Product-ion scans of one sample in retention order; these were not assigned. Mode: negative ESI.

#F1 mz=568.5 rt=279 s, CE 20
No.|m/e|rel. int. [%]
1|224.2|7
2|281.2|22
3|282.3|16
4|282.5|6
5|283.2|100
6|315.0|6
7|325.0|5
8|337.1|8
9|340.9|12
10|359.0|15
11|363.0|10
12|364.9|11
13|365.4|9
14|375.0|4
15|378.9|8
16|380.9|14
17|385.0|12
18|391.0|9
19|394.0|11
20|397.0|5
21|403.0|9
22|405.0|33
23|424.9|5
24|428.9|5
25|444.9|8
26|448.9|12
27|465.0|6
28|468.9|25
29|484.9|5
30|488.9|13
31|504.3|4
32|508.2|48
33|509.0|4
34|528.9|12
35|548.8|10
36|568.2|10

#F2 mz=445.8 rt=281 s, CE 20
No.|m/e|rel. int. [%]
1|169.0|16
2|171.0|3
3|172.1|9
4|181.1|4
5|189.0|5
6|191.0|4
7|193.0|7
8|209.0|12
9|213.0|10
10|233.0|4
11|250.0|5
12|298.0|4
13|300.2|10
14|302.0|7
15|306.0|4
16|316.0|6
17|322.0|16
18|323.0|4
19|326.0|9
20|339.9|7
21|342.0|8
22|346.0|11
23|355.3|4
24|356.0|4
25|358.1|21
26|366.0|13
27|378.1|6
28|382.0|8
29|386.0|24
30|386.3|5
31|387.9|8
32|402.2|7
33|405.9|15
34|426.0|29
35|428.0|6
36|446.0|100

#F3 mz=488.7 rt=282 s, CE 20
No.|m/e|rel. int. [%]
1|283.1|29
2|285.0|5
3|297.0|8
4|299.0|9
5|301.0|12
6|303.0|8
7|304.9|12
8|313.0|10
9|319.0|6
10|321.0|7
11|325.0|13
12|333.0|7
13|337.0|6
14|341.0|9
15|343.0|12
16|345.0|18
17|349.0|11
18|357.0|7
19|365.0|14
20|367.0|7
21|369.0|23
22|370.9|6
23|381.0|8
24|384.9|21
25|389.0|24
26|400.9|9
27|402.9|5
28|404.9|19
29|409.0|33
30|409.3|14
31|420.9|10
32|425.0|7
33|428.9|36
34|448.9|42
35|468.9|28
36|488.9|100

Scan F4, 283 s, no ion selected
No.|m/e|rel. int. [%]
1|410.0|21
2|489.4|84
3|730.9|100

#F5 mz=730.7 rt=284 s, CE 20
No.|m/e|rel. int. [%]
1|299.4|16
2|321.0|15
3|331.1|14
4|409.0|17
5|437.0|18
6|438.9|14
7|443.0|18
8|444.9|17
9|459.0|14
10|470.9|14
11|473.2|49
12|474.1|18
13|477.0|20
14|483.0|18
15|486.9|21
16|501.0|14
17|502.9|16
18|504.9|21
19|506.9|20
20|526.9|33
21|530.0|19
22|542.9|22
23|545.0|28
24|546.9|15
25|564.9|21
26|582.9|17
27|586.9|13
28|603.0|14
29|606.9|30
30|610.9|24
31|630.9|29
32|650.9|30
33|670.9|32
34|690.9|28
35|710.9|50
36|730.9|100

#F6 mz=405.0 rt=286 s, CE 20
No.|m/e|rel. int. [%]
1|172.1|11
2|172.3|4
3|186.1|15
4|195.2|3
5|209.1|5
6|216.9|8
7|221.0|2
8|233.0|4
9|241.0|15
10|249.4|3
11|255.0|3
12|261.0|16
13|275.0|3
14|281.0|21
15|283.0|3
16|299.0|11
17|301.0|17
18|301.2|4
19|303.0|4
20|305.0|21
21|316.9|20
22|319.0|4
23|321.0|12
24|321.9|4
25|325.0|20
26|336.9|15
27|345.0|22
28|357.0|4
29|359.1|10
30|359.3|3
31|361.0|5
32|365.0|35
33|384.9|40
34|386.8|5
35|387.2|5
36|404.9|100

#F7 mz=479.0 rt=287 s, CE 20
No.|m/e|rel. int. [%]
1|169.0|4
2|201.2|2
3|281.4|3
4|282.2|6
5|297.1|3
6|299.2|51
7|299.5|4
8|307.0|5
9|311.0|4
10|312.9|2
11|315.0|14
12|321.0|6
13|323.0|2
14|330.1|3
15|335.0|14
16|338.9|2
17|341.0|2
18|348.9|4
19|352.9|15
20|354.9|10
21|357.0|2
22|359.0|10
23|367.0|2
24|371.0|4
25|374.9|10
26|378.9|7
27|380.9|4
28|391.0|3
29|399.0|20
30|405.2|6
31|418.9|10
32|430.9|4
33|438.9|7
34|458.9|5
35|461.1|5
36|479.1|100

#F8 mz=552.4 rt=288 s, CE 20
No.|m/e|rel. int. [%]
1|205.3|9
2|214.9|11
3|233.9|23
4|283.2|19
5|299.0|11
6|301.2|14
7|301.9|11
8|320.9|14
9|328.0|12
10|348.0|10
11|359.0|12
12|367.9|41
13|379.9|21
14|397.9|18
15|401.0|13
16|403.2|23
17|403.6|12
18|406.9|11
19|408.9|10
20|413.0|11
21|428.0|14
22|428.9|19
23|432.9|32
24|447.2|11
25|452.9|43
26|469.0|14
27|471.9|11
28|473.0|33
29|492.0|11
30|492.3|100
31|512.1|16
32|512.9|13
33|531.9|25
34|532.9|25
35|534.0|12
36|552.3|53

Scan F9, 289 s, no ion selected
No.|m/e|rel. int. [%]
1|405.8|9
2|466.6|15
3|489.4|100
4|559.6|6
5|584.4|9

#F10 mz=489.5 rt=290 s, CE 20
No.|m/e|rel. int. [%]
1|283.1|100
2|283.5|8
3|489.2|20

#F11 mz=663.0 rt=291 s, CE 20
No.|m/e|rel. int. [%]
1|283.1|100
2|284.1|78
3|301.0|34
4|329.1|14
5|351.0|15
6|352.9|16
7|363.0|18
8|367.0|16
9|378.9|14
10|400.9|30
11|410.9|16
12|415.0|31
13|418.9|17
14|420.9|17
15|431.0|36
16|432.9|25
17|438.9|19
18|442.9|30
19|448.8|20
20|458.9|15
21|479.0|17
22|483.0|20
23|490.1|15
24|499.0|32
25|502.9|24
26|516.9|30
27|523.0|17
28|539.0|26
29|542.9|34
30|558.9|23
31|562.9|34
32|582.9|33
33|602.9|26
34|622.9|41
35|662.9|72
36|663.2|18

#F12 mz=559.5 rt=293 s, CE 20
No.|m/e|rel. int. [%]
1|146.1|13
2|172.1|11
3|243.0|11
4|259.1|11
5|288.4|11
6|299.2|51
7|300.2|30
8|305.0|15
9|306.0|19
10|310.0|10
11|315.0|16
12|316.1|25
13|323.1|18
14|327.0|11
15|328.1|12
16|331.0|15
17|336.1|21
18|337.0|12
19|339.1|24
20|354.9|15
21|356.0|11
22|356.9|20
23|369.9|10
24|375.0|17
25|376.0|13
26|392.0|11
27|395.9|13
28|414.0|13
29|456.0|16
30|474.2|19
31|479.9|20
32|503.1|27
33|519.9|17
34|540.0|22
35|542.0|23
36|559.2|100

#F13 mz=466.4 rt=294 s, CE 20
No.|m/e|rel. int. [%]
1|172.1|9
2|193.2|8
3|221.2|4
4|236.2|8
5|249.2|3
6|293.2|12
7|298.9|5
8|299.2|11
9|300.2|16
10|314.9|7
11|315.0|3
12|321.0|7
13|323.0|25
14|323.3|8
15|328.9|3
16|331.0|5
17|333.0|4
18|347.0|3
19|352.8|6
20|359.0|4
21|360.0|11
22|361.0|58
23|362.0|13
24|362.9|5
25|366.9|10
26|377.2|5
27|381.0|3
28|387.0|14
29|398.9|4
30|404.1|5
31|406.9|10
32|421.1|3
33|422.8|3
34|427.0|19
35|446.9|16
36|466.2|100

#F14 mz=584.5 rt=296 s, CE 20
No.|m/e|rel. int. [%]
1|301.1|12
2|312.3|45
3|323.0|9
4|333.0|12
5|337.0|11
6|341.0|14
7|347.0|12
8|355.0|11
9|357.0|12
10|361.0|16
11|369.0|9
12|373.0|12
13|377.0|11
14|381.0|17
15|392.9|14
16|397.0|14
17|400.9|21
18|413.0|10
19|417.0|11
20|418.9|12
21|421.0|19
22|424.9|12
23|437.0|12
24|439.0|17
25|440.9|14
26|444.9|15
27|460.9|12
28|464.9|27
29|480.9|10
30|484.9|19
31|504.9|30
32|524.9|30
33|545.0|32
34|564.9|35
35|584.2|22
36|584.9|100

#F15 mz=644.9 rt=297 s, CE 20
No.|m/e|rel. int. [%]
1|172.1|53
2|299.0|15
3|301.2|17
4|313.1|17
5|327.9|13
6|333.1|49
7|341.0|14
8|351.0|16
9|355.0|15
10|373.0|19
11|384.9|15
12|393.0|24
13|396.9|20
14|400.9|17
15|425.0|13
16|431.0|22
17|438.9|20
18|440.8|30
19|444.9|14
20|456.9|23
21|458.9|15
22|461.0|30
23|462.9|15
24|473.0|14
25|479.1|27
26|481.0|72
27|500.9|30
28|505.0|37
29|517.0|15
30|536.9|15
31|538.9|14
32|544.9|52
33|585.0|21
34|605.0|46
35|624.9|42
36|644.9|100

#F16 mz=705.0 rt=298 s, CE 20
No.|m/e|rel. int. [%]
1|299.2|100
2|303.0|6
3|317.0|6
4|325.1|6
5|351.0|5
6|368.9|9
7|375.0|6
8|377.0|5
9|395.1|5
10|400.9|5
11|418.9|7
12|421.0|10
13|427.0|6
14|439.0|7
15|440.9|6
16|453.0|6
17|455.0|5
18|460.9|9
19|469.0|7
20|472.9|6
21|477.0|6
22|490.9|7
23|496.9|7
24|519.0|8
25|520.9|7
26|540.9|14
27|544.9|10
28|561.0|8
29|564.9|7
30|580.9|7
31|585.0|6
32|624.9|11
33|644.9|11
34|659.0|6
35|664.9|15
36|704.9|13

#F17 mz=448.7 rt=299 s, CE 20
No.|m/e|rel. int. [%]
1|261.0|6
2|265.0|9
3|275.0|12
4|285.1|12
5|301.0|10
6|303.0|14
7|305.0|29
8|307.0|6
9|309.0|6
10|313.0|9
11|317.0|19
12|321.0|13
13|323.0|14
14|325.0|34
15|329.0|10
16|331.0|6
17|334.9|34
18|339.2|17
19|343.0|24
20|345.0|28
21|347.0|10
22|351.1|6
23|352.9|10
24|359.1|6
25|365.1|7
26|369.0|22
27|388.9|25
28|405.0|8
29|408.9|23
30|412.7|8
31|413.2|8
32|428.9|41
33|429.4|6
34|430.8|8
35|431.0|8
36|448.9|100

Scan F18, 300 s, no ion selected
No.|m/e|rel. int. [%]
1|422.0|24
2|452.2|30
3|456.5|4
4|472.4|10
5|480.6|100
6|489.0|42
7|568.7|30
8|659.5|26

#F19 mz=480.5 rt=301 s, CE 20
No.|m/e|rel. int. [%]
1|255.2|100
2|255.8|5
3|259.1|2
4|261.1|3
5|281.2|4
6|283.2|21
7|297.1|3
8|299.3|7
9|300.2|11
10|309.0|2
11|317.0|6
12|333.0|4
13|335.0|3
14|337.0|9
15|341.0|3
16|354.9|5
17|357.0|3
18|376.9|2
19|380.9|7
20|392.9|2
21|413.2|2
22|419.0|2
23|420.9|8
24|434.8|3
25|440.9|9
26|460.9|6
27|480.2|21
28|480.9|17

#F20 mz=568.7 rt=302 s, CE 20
No.|m/e|rel. int. [%]
1|281.2|18
2|282.3|17
3|283.2|100
4|284.3|12
5|299.1|9
6|315.2|11
7|325.1|11
8|335.0|9
9|337.0|7
10|352.8|8
11|355.0|17
12|360.9|12
13|364.9|34
14|375.0|10
15|377.0|8
16|379.0|14
17|381.0|8
18|382.9|11
19|384.9|40
20|392.9|8
21|397.0|9
22|400.9|6
23|405.0|46
24|424.9|14
25|434.3|13
26|444.9|19
27|448.9|36
28|468.9|10
29|488.9|34
30|505.2|10
31|508.2|32
32|508.9|16
33|525.0|8
34|528.9|20
35|548.9|32
36|568.9|60

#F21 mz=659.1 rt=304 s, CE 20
No.|m/e|rel. int. [%]
1|299.3|27
2|313.3|17
3|325.0|13
4|341.0|21
5|351.0|13
6|357.0|16
7|358.9|14
8|365.1|12
9|367.0|13
10|391.0|15
11|397.0|17
12|410.9|16
13|412.9|17
14|414.9|26
15|427.0|16
16|435.0|26
17|442.9|12
18|446.9|13
19|455.0|22
20|478.9|13
21|490.9|16
22|492.9|13
23|495.0|20
24|498.9|13
25|513.0|13
26|514.9|17
27|519.0|18
28|535.0|23
29|538.9|20
30|558.9|21
31|578.9|33
32|598.9|30
33|618.9|39
34|638.9|38
35|640.9|18
36|658.9|100

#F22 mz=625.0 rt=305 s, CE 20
No.|m/e|rel. int. [%]
1|299.3|23
2|307.1|25
3|313.0|23
4|321.0|21
5|325.1|23
6|327.0|23
7|341.0|32
8|361.0|31
9|363.0|31
10|375.0|19
11|377.0|20
12|379.0|26
13|381.0|32
14|396.9|28
15|401.0|29
16|412.9|24
17|417.0|27
18|420.9|51
19|430.9|24
20|439.0|19
21|440.9|31
22|441.1|34
23|460.9|37
24|476.9|20
25|481.0|40
26|484.9|19
27|500.9|19
28|504.9|27
29|520.9|24
30|525.2|24
31|544.9|38
32|564.9|62
33|584.9|41
34|604.9|58
35|606.9|29
36|624.9|100

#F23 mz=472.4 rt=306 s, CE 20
No.|m/e|rel. int. [%]
1|156.1|15
2|172.1|100
3|299.2|4
4|329.0|2
5|472.2|3

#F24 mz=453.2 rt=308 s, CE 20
No.|m/e|rel. int. [%]
1|146.9|4
2|221.0|3
3|255.3|12
4|256.2|20
5|259.1|3
6|289.0|6
7|299.2|20
8|305.1|7
9|307.0|5
10|309.0|5
11|311.1|4
12|313.0|4
13|317.0|3
14|325.0|6
15|327.0|9
16|329.0|11
17|333.0|7
18|335.1|4
19|345.2|4
20|347.0|6
21|349.0|15
22|353.0|15
23|365.0|9
24|368.9|6
25|371.0|3
26|373.0|14
27|387.0|9
28|388.9|7
29|392.9|17
30|393.5|4
31|407.2|7
32|412.9|20
33|432.9|23
34|434.9|6
35|453.0|100
36|453.5|5

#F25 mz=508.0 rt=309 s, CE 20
No.|m/e|rel. int. [%]
1|183.1|5
2|211.0|9
3|214.2|6
4|224.0|7
5|231.0|13
6|251.0|8
7|282.3|6
8|283.2|33
9|298.0|5
10|300.0|11
11|311.4|17
12|312.0|5
13|318.1|5
14|320.0|10
15|323.9|7
16|326.0|6
17|336.0|8
18|340.0|7
19|352.1|7
20|360.0|12
21|362.0|8
22|364.0|14
23|384.0|12
24|388.0|8
25|402.0|8
26|408.0|7
27|418.0|8
28|420.0|7
29|424.0|8
30|428.0|32
31|440.0|6
32|447.9|27
33|462.2|13
34|467.9|16
35|488.0|20
36|508.1|100

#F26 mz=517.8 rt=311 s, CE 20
No.|m/e|rel. int. [%]
1|110.1|29
2|111.1|3
3|123.1|5
4|172.1|6
5|299.2|100
6|304.1|2
7|310.4|2
8|330.1|4
9|348.1|3
10|352.9|3
11|354.0|5
12|366.0|2
13|369.1|5
14|374.0|5
15|377.9|3
16|380.0|2
17|387.9|3
18|397.9|2
19|407.0|2
20|414.0|2
21|434.0|3
22|438.1|4
23|457.9|7
24|474.9|4
25|477.9|7
26|497.9|6
27|517.9|10
28|518.2|12

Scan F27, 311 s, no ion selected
No.|m/e|rel. int. [%]
1|408.0|16
2|456.5|8
3|466.7|3
4|480.0|20
5|489.2|100
6|544.0|17
7|568.2|21
8|598.0|4
9|993.4|7

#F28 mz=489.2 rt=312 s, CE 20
No.|m/e|rel. int. [%]
1|283.1|100
2|283.6|4
3|285.1|3
4|301.1|5
5|305.0|4
6|315.1|4
7|316.9|2
8|321.1|2
9|325.0|2
10|329.0|4
11|342.9|3
12|345.0|6
13|349.0|3
14|363.1|3
15|365.0|6
16|369.0|4
17|381.0|3
18|383.0|3
19|389.0|5
20|401.3|5
21|403.0|2
22|408.9|4
23|423.0|4
24|428.9|8
25|449.0|8
26|449.4|2
27|469.0|11
28|471.2|2
29|489.0|39

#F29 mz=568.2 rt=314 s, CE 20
No.|m/e|rel. int. [%]
1|268.1|4
2|281.2|21
3|282.2|22
4|282.8|2
5|283.2|100
6|283.9|5
7|300.3|3
8|334.0|3
9|343.9|3
10|347.9|6
11|355.2|2
12|356.1|5
13|358.0|3
14|361.4|3
15|362.1|4
16|382.0|4
17|384.0|2
18|395.2|2
19|403.9|3
20|420.0|2
21|422.0|5
22|436.8|4
23|462.1|3
24|463.9|5
25|468.0|8
26|488.0|6
27|504.1|30
28|507.2|5
29|507.9|4
30|508.2|53
31|522.2|3
32|527.9|3
33|547.9|7
34|549.8|2
35|567.9|21
36|568.5|3

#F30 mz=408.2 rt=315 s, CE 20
No.|m/e|rel. int. [%]
1|129.0|4
2|171.0|6
3|172.1|8
4|193.1|5
5|207.1|5
6|235.0|8
7|236.0|4
8|260.0|6
9|263.2|4
10|264.0|4
11|272.0|3
12|275.9|10
13|278.0|4
14|284.0|4
15|293.9|11
16|300.1|3
17|301.1|4
18|302.0|6
19|304.0|10
20|306.1|4
21|308.0|8
22|311.9|4
23|320.0|6
24|324.0|4
25|325.9|4
26|328.0|10
27|342.0|3
28|344.0|4
29|348.0|16
30|360.0|5
31|362.2|8
32|364.2|15
33|368.0|29
34|388.0|28
35|389.9|7
36|408.0|100

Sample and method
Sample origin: Mus musculus
Instrument: ABI Sciex 5500 QTrap
Preparation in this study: Lens homogenized in PBS, chloroform/methanol extraction with NaCl phase separation, dried organic phase reconstituted in chloroform/methanol; reversed-phase C18 LC, negative mode on ABI Sciex 5500 QTrap (EMS with IDA, precursor scans).
Study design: Lipidomics of mouse embryonic lenses at E18.5 comparing Gpx4 knockout with wild type to test how GPX4 loss affects phospholipids and oxidized phospholipids. Four pooled lens samples per genotype were each acquired with three scan types.
Sample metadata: genotype: Gpx4 knockout; material: embryonic eye lens; time: embryonic day 18.5; method: precursor scan 283, negative mode, C18
Data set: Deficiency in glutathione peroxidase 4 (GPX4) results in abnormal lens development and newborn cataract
